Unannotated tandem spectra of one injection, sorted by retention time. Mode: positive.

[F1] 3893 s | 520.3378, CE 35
{"ions": [[503.3349,1000],[501.9980,790],[484.6833,300],[467.0457,180],[464.4006,167],[313.2278,114],[476.7198,108],[338.0511,107],[479.5578,100],[421.1511,100],[429.4434,94],[442.4226,93],[493.8807,92],[461.1240,88]]}

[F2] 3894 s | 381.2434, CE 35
{"ions": [[363.1797,1000],[337.2213,96],[323.2467,80],[267.0247,49],[339.8998,40],[364.0770,39],[335.2345,37],[133.0626,32],[351.3225,31]]}

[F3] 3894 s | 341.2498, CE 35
{"ions": [[323.2098,1000],[247.2625,49],[245.1651,35],[305.3230,33],[121.0510,31]]}

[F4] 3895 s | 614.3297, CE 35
{"ions": [[567.8328,1000],[596.4841,683],[595.6536,550],[317.2010,508],[570.3630,436],[573.9210,350],[593.8326,295],[374.1912,294],[550.7546,285],[339.3105,274],[534.7408,266],[605.8668,254],[489.3367,238],[443.7552,217]]}

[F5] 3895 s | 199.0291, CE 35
{"ions": [[157.8782,1000],[96.9475,547],[82.9503,452],[121.0787,333],[107.0605,281],[111.0515,275],[93.0161,259],[94.9961,242],[69.0358,215],[81.0127,203],[114.1358,168],[181.1778,168],[100.0625,150],[128.0510,138]]}

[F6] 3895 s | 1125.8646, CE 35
{"ions": [[1065.8734,1000],[986.0647,902],[768.9756,275],[1057.1289,230],[1111.2874,226],[1107.3064,186],[964.7114,108]]}

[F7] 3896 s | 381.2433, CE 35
{"ions": [[363.2060,1000],[293.2292,107],[340.0449,102],[281.2644,70],[323.3858,47],[321.1897,46],[290.9651,40],[372.4525,40],[379.1776,39],[251.1036,33],[353.1436,31],[336.9257,31],[226.1640,31],[249.1153,30]]}

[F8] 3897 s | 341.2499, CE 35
{"ions": [[323.3253,1000],[247.2448,50],[217.0558,32]]}

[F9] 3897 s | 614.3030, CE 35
{"ions": [[596.0560,1000],[533.5335,659],[595.2858,576],[596.7658,424],[567.7975,378],[594.5433,363],[512.9126,349],[604.6026,338],[607.8977,328],[597.4350,304],[490.4881,234],[608.9594,219],[577.5109,208],[467.3340,192]]}

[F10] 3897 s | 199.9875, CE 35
{"ions": [[158.8685,1000]]}

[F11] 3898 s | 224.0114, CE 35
{"ions": [[182.9693,1000],[208.1645,166],[207.0897,141],[200.7736,87],[153.0632,65],[205.0944,60]]}

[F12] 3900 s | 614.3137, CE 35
{"ions": [[596.1188,1000],[533.5662,797],[567.5699,404],[579.3052,292],[590.5140,276],[550.2950,232],[566.1509,227],[514.4434,210],[564.9452,207],[539.3287,200],[374.3373,168],[569.4957,154],[554.3421,150],[424.1863,148]]}

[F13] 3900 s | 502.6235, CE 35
{"ions": [[484.3883,1000],[485.2125,703],[475.1125,371],[457.0164,318],[444.5045,246],[456.2049,224],[384.3116,205],[425.2794,204],[479.7267,188],[412.1365,174],[458.7277,164],[488.0739,147],[207.1523,144],[461.5179,128]]}

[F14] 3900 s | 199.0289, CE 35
{"ions": [[158.0175,1000],[97.0929,523],[82.9911,479],[107.0871,362],[95.0164,325],[111.1028,295],[121.0775,269],[81.1118,266],[69.0043,263],[92.9546,245],[125.1403,171],[114.1299,170],[100.0187,155],[78.9005,150]]}

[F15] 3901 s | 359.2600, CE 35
{"ions": [[341.3319,1000],[323.2844,193],[315.2664,77],[339.2160,53],[313.2903,34],[342.4147,33],[318.0444,31]]}

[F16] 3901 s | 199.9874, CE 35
{"ions": [[158.9114,1000]]}

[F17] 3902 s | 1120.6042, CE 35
{"ions": [[878.4918,1000],[890.2412,984],[990.3302,848],[1103.2366,648],[1054.8796,497],[1076.7854,249],[1117.3840,140],[1074.2169,115],[434.0095,88]]}

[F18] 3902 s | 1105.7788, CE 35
{"ions": [[1062.9113,1000],[1045.5337,799],[1087.7002,797],[882.2124,467],[1044.3806,219],[1088.3939,184]]}

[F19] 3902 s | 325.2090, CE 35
{"ions": [[268.1637,1000],[269.1750,991],[307.2218,159],[213.1669,43],[247.2351,38],[212.1387,32]]}

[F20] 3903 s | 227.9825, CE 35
{"ions": [[186.9501,1000],[210.1794,186],[182.1136,45],[209.1851,44]]}

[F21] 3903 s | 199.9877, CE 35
{"ions": [[158.8506,1000]]}

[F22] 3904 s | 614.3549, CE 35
{"ions": [[533.5334,1000],[596.0326,482],[578.5067,433],[375.3132,395],[587.9518,317],[597.5458,286],[568.1809,241],[517.5792,236],[415.0604,213],[550.8831,188],[570.3986,187],[496.9986,176],[489.2832,171],[526.7051,163]]}

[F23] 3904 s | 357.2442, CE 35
{"ions": [[339.2876,1000],[321.2456,113],[315.9879,42],[245.2382,35]]}

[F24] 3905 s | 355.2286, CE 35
{"ions": [[337.2741,1000],[313.9290,409],[267.0191,57],[319.2074,53],[295.1760,39]]}

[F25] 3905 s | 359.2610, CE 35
{"ions": [[341.2982,1000],[340.3782,325],[323.2360,118],[313.2766,36],[317.8776,34]]}

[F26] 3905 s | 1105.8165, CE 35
{"ions": [[1087.7773,1000],[668.7623,340],[997.3455,234],[621.6644,215],[944.1385,197],[1005.3528,93],[1078.0392,93]]}

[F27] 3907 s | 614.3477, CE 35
{"ions": [[595.9412,1000],[567.8682,528],[591.6717,521],[584.5979,470],[533.4879,427],[498.1945,337],[596.8799,327],[572.9513,285],[597.6654,270],[427.9283,267],[376.3359,240],[571.7525,227],[209.2088,211],[510.4103,201]]}

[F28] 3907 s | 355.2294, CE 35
{"ions": [[337.1606,1000],[313.8756,388],[319.3878,44],[331.8537,41],[331.2273,32]]}

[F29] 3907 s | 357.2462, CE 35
{"ions": [[339.2877,1000],[315.8257,81],[321.1594,62]]}

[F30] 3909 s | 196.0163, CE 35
{"ions": [[154.8942,1000],[138.0779,753],[177.0910,265],[178.1167,198],[139.0940,191],[137.1479,104],[172.7952,74],[136.1397,60],[152.0189,60],[133.0494,50],[109.9468,36],[124.0417,32],[159.1839,30]]}

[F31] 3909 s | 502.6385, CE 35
{"ions": [[484.2709,1000],[485.4409,654],[457.0924,371],[459.2025,320],[460.9543,290],[439.2763,262],[494.3529,200],[467.0809,174],[266.1177,171],[455.9385,168],[317.7432,165],[254.2112,161],[430.5034,126],[444.2393,126]]}

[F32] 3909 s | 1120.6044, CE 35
{"ions": [[1111.9131,1000],[1102.7600,602],[1083.1541,401],[1101.3103,362],[658.2608,355],[988.4166,254],[746.5631,119],[1062.8845,99]]}

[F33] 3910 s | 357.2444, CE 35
{"ions": [[339.2968,1000],[321.2627,95],[316.0193,59],[263.3304,44]]}

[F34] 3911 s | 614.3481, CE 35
{"ions": [[596.3419,1000],[595.4968,403],[533.6418,323],[568.0599,302],[555.2964,286],[556.6487,229],[526.4059,191],[572.5193,178],[402.9195,178],[523.6040,158],[460.5408,148],[468.3562,145],[576.0630,130],[577.6135,116]]}

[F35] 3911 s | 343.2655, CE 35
{"ions": [[325.3484,1000],[314.3787,111],[307.2865,30]]}

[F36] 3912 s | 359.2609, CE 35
{"ions": [[341.3793,1000],[323.2357,156],[317.8480,105],[296.3584,53],[342.7404,34],[202.1820,31]]}

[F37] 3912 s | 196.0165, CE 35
{"ions": [[154.9423,1000],[138.0529,996],[178.1493,205],[184.1662,202],[177.0453,171],[152.0956,126],[139.0209,93],[137.0292,74],[187.0938,68],[133.1013,55],[95.1035,47],[151.0166,44],[135.1810,39],[175.9699,39]]}

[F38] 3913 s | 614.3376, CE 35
{"ions": [[596.2368,1000],[597.0392,351],[585.2076,346],[572.0878,344],[586.5384,306],[272.1539,266],[445.2741,200],[582.8914,172],[577.4786,171],[533.2918,167],[590.6765,161],[591.5337,154],[232.8937,153],[570.0611,150]]}

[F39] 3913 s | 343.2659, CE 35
{"ions": [[325.2869,1000],[307.2482,36]]}

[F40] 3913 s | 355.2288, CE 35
{"ions": [[337.4165,1000],[336.6708,579],[313.7444,477],[319.2337,103],[267.1203,90],[331.8789,54],[261.0595,48],[297.3044,40],[331.0289,39],[221.1548,34],[312.3398,33]]}

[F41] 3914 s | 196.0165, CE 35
{"ions": [[154.9437,1000],[138.0883,753],[178.0965,173],[139.0807,157],[135.1440,128],[177.2009,95],[151.9212,78],[183.8482,71],[137.0534,43],[89.0225,39],[136.0817,34],[96.9458,33],[151.0827,32],[153.0721,30]]}

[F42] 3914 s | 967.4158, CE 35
{"ions": [[931.8490,1000],[904.3682,670],[949.4995,657],[925.9271,546],[922.9914,542],[467.7560,430],[888.2253,392],[881.9998,385],[931.1258,370],[958.5952,361],[902.1606,335],[431.0319,190],[921.1503,156],[854.4394,133]]}

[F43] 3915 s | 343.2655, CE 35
{"ions": [[325.3446,1000],[314.3873,97],[307.1818,32],[315.3634,30]]}

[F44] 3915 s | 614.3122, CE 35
{"ions": [[597.3312,1000],[533.5154,566],[595.9606,552],[568.6820,308],[526.9479,266],[551.9771,261],[277.0152,244],[219.2513,239],[603.1513,229],[595.2506,229],[612.2838,228],[509.7457,204],[410.1590,196],[568.0644,193]]}

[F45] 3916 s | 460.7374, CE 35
{"ions": [[442.3177,1000],[443.4103,492],[397.1252,380],[419.3667,328],[414.3220,260],[437.2549,189],[407.0975,148],[340.1396,144],[369.2049,137],[429.4610,118],[240.1971,97],[415.0366,90],[284.0751,73],[274.9712,71]]}

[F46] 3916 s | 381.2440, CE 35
{"ions": [[363.2721,1000],[339.8092,151],[362.1591,93],[334.9218,61],[321.2671,61],[364.1181,41],[323.2334,35],[345.0489,33]]}

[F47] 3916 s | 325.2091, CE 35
{"ions": [[269.1526,1000],[268.1737,878],[307.2812,145],[212.1065,48],[247.2960,32]]}

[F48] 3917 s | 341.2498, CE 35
{"ions": [[323.2472,1000],[312.3629,35],[135.0056,33],[121.1358,31]]}

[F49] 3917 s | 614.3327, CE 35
{"ions": [[596.2617,1000],[570.7390,938],[595.2593,889],[555.3549,881],[533.5217,814],[534.3221,707],[597.4923,651],[606.0866,378],[515.9107,336],[401.0667,335],[590.2324,327],[461.2570,288],[463.4987,282],[592.9491,259]]}

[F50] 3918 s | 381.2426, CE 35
{"ions": [[363.3564,1000],[362.7374,293],[321.1152,103],[339.6752,85],[337.0730,60],[323.2446,52],[222.9591,47],[195.0696,45],[309.0419,40],[364.3640,38],[306.3365,37],[345.1621,35]]}

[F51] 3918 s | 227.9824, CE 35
{"ions": [[186.8369,1000],[210.0588,67],[209.0043,42],[207.0458,31]]}

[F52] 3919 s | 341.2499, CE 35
{"ions": [[323.2843,1000],[135.1155,33]]}

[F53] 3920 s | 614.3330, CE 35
{"ions": [[596.5394,1000],[595.6923,837],[578.6926,582],[561.3290,532],[573.0334,495],[587.1418,369],[533.4512,328],[605.5629,296],[568.2016,284],[483.2653,265],[575.6830,242],[469.3664,210],[597.5888,205],[585.8466,173]]}

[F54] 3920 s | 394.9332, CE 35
{"ions": [[377.3926,1000],[376.3382,169],[359.1377,78],[385.0562,47],[323.3044,34],[341.1757,33],[353.1637,30]]}

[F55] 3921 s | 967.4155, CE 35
{"ions": [[948.7263,1000],[951.6153,880],[922.0126,334],[822.7936,314],[611.0013,230],[688.2979,213],[808.7701,205],[868.1600,186],[894.9261,97],[912.9727,81],[950.0086,71],[787.3078,64]]}

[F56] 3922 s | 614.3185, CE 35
{"ions": [[595.6960,1000],[533.2270,498],[596.5021,410],[553.6219,318],[597.3502,296],[569.4761,256],[590.9883,188],[568.0862,186],[411.4092,147],[360.0751,145],[604.6282,145],[408.4638,142],[445.7871,127],[271.1299,121]]}

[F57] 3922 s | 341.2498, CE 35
{"ions": [[323.2823,1000],[135.1751,41],[305.1803,40],[121.0822,35],[149.1748,33]]}

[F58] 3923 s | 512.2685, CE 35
{"ions": [[493.9172,1000],[494.8126,724],[495.4816,572],[476.4132,565],[436.4203,435],[386.9559,424],[503.3591,407],[466.2089,359],[478.1390,276],[384.1035,184],[491.0865,165],[379.2982,145],[425.3078,142],[454.4677,141]]}

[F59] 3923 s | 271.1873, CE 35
{"ions": [[253.2449,1000],[210.8494,64],[165.1701,53],[243.1920,52],[229.1190,46],[143.0056,42],[193.0553,40],[157.0972,37],[225.0884,34],[213.1176,32],[229.9880,31]]}

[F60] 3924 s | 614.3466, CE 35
{"ions": [[533.5602,1000],[604.7874,951],[567.5356,767],[595.6331,732],[596.3947,506],[578.8159,455],[573.0323,444],[597.3962,418],[337.3003,318],[461.2831,268],[568.2409,246],[590.3679,246],[477.3525,238],[205.1322,234]]}

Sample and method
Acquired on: LTQ-FT (Thermo Fisher Scientific)
This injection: blank injection
Title: LC-MS analysis of parsley
Accession: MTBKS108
